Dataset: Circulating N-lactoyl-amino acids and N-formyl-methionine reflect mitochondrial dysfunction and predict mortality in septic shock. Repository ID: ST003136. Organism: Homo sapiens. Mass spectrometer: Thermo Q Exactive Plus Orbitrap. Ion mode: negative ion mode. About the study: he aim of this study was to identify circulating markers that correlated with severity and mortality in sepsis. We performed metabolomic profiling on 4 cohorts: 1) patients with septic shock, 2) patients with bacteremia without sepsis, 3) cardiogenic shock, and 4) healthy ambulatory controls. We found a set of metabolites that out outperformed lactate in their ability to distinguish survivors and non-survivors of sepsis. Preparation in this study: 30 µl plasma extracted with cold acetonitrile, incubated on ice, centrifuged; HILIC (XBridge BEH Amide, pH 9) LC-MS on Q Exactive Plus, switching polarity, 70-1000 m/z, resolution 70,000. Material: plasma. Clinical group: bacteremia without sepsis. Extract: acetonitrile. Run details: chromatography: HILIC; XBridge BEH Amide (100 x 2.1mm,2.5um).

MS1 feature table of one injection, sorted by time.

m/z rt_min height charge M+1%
146.025 14.92 8.4e4 - -
293.891 14.92 4.3e4 - -
142.051 14.92 4.3e4 - -
312.899 14.92 3.9e4 - -
336.899 14.94 4.2e5 1 24
310.902 14.94 2.8e5 - -
254.961 14.94 2.1e5 - -
418.902 14.94 1.1e5 - -
335.902 14.94 1.1e5 - -
156.013 14.94 1.1e5 - -
221.031 14.94 7.4e4 - -
414.876 14.94 5.2e4 - -
211.931 14.94 4.6e4 - -
252.979 14.94 4.5e4 - -
257.016 14.94 4.2e4 - -
179.038 14.96 1.8e5 1 9
299.972 14.96 4.4e4 - -
186.077 14.96 4.2e4 - -
276.943 14.96 3.6e4 - -
268.131 14.96 3.4e4 - -
215.015 14.96 3.3e4 - -
197.093 14.98 6.7e4 - -
171.066 14.98 4.6e4 - -
300.968 15.00 1.4e5 - -
80.917 15.00 3.3e4 - -
258.921 15.03 4.1e5 - -
340.924 15.03 1.7e5 1 17
198.954 15.03 1.2e5 - -
102.038 15.03 7.4e4 - -
144.067 15.03 5.0e4 - -
356.898 15.03 3.4e4 - -
257.925 15.05 1.1e5 - -
339.928 15.05 5.3e4 - -
260.918 15.05 5.1e4 - -
137.996 15.05 3.3e4 - -
122.025 15.09 1.2e5 - -
176.984 15.09 9.4e4 - -
277.932 15.09 3.7e4 - -
116.973 15.11 8.7e4 - -
259.921 15.14 7.7e4 - -
235.954 15.16 1.9e5 - -
311.169 15.16 4.4e4 - -
276.932 15.18 2.0e5 - -
124.002 15.18 6.8e4 - -
275.936 15.18 5.4e4 - -
194.940 15.18 5.4e4 - -
164.978 15.18 4.4e4 - -
325.185 15.18 3.8e4 - -
380.906 15.18 3.2e4 - -
239.060 15.22 7.4e4 - -
180.952 15.22 4.2e4 - -
197.958 15.27 3.3e4 - -
96.009 15.29 1.8e5 - -
114.936 15.29 7.9e4 - -
313.079 15.29 3.8e4 - -
93.010 15.31 2.7e5 - -
212.075 15.31 2.1e5 - -
135.971 15.31 7.4e4 - -
80.012 15.31 5.8e4 - -
116.934 15.31 3.5e4 - -
158.912 15.31 3.2e4 - -
95.981 15.33 1.2e5 - -
98.949 15.33 5.1e4 - -
82.954 15.33 3.3e4 - -
76.970 15.36 3.1e5 - -
87.045 15.36 1.5e5 - -
143.108 15.36 1.4e5 1 10
134.973 15.36 9.2e4 - -
230.013 15.36 8.2e4 - -
265.075 15.36 5.9e4 - -
171.139 15.36 5.0e4 - -
267.091 15.36 4.5e4 - -
144.976 15.36 4.4e4 - -
91.030 15.38 4.5e5 - -
126.017 15.38 1.1e5 - -
215.033 15.38 6.8e4 - -
256.237 15.38 4.9e4 - -
188.940 15.38 4.0e4 - -
162.960 15.38 3.9e4 - -
242.985 15.38 3.2e4 - -
97.041 15.40 4.5e5 - -
126.905 15.40 3.8e5 - -
100.986 15.40 2.6e5 - -
283.265 15.40 1.9e5 1 20
84.009 15.40 1.4e5 - -
112.986 15.40 1.3e5 - -
191.108 15.40 9.3e4 - -
159.010 15.40 9.3e4 - -
182.989 15.40 9.1e4 - -
281.249 15.40 7.5e4 1 19
77.015 15.40 6.6e4 - -
101.981 15.40 4.9e4 - -
139.976 15.40 4.8e4 - -
74.962 15.40 4.4e4 - -
119.947 15.40 4.2e4 - -
92.928 15.40 4.1e4 - -
120.017 15.40 3.9e4 - -
118.005 15.40 3.6e4 - -
160.912 15.40 3.5e4 - -
102.010 15.40 3.4e4 - -
233.155 15.40 3.2e4 - -
416.022 15.40 3.2e4 - -
146.966 15.42 4.8e4 - -
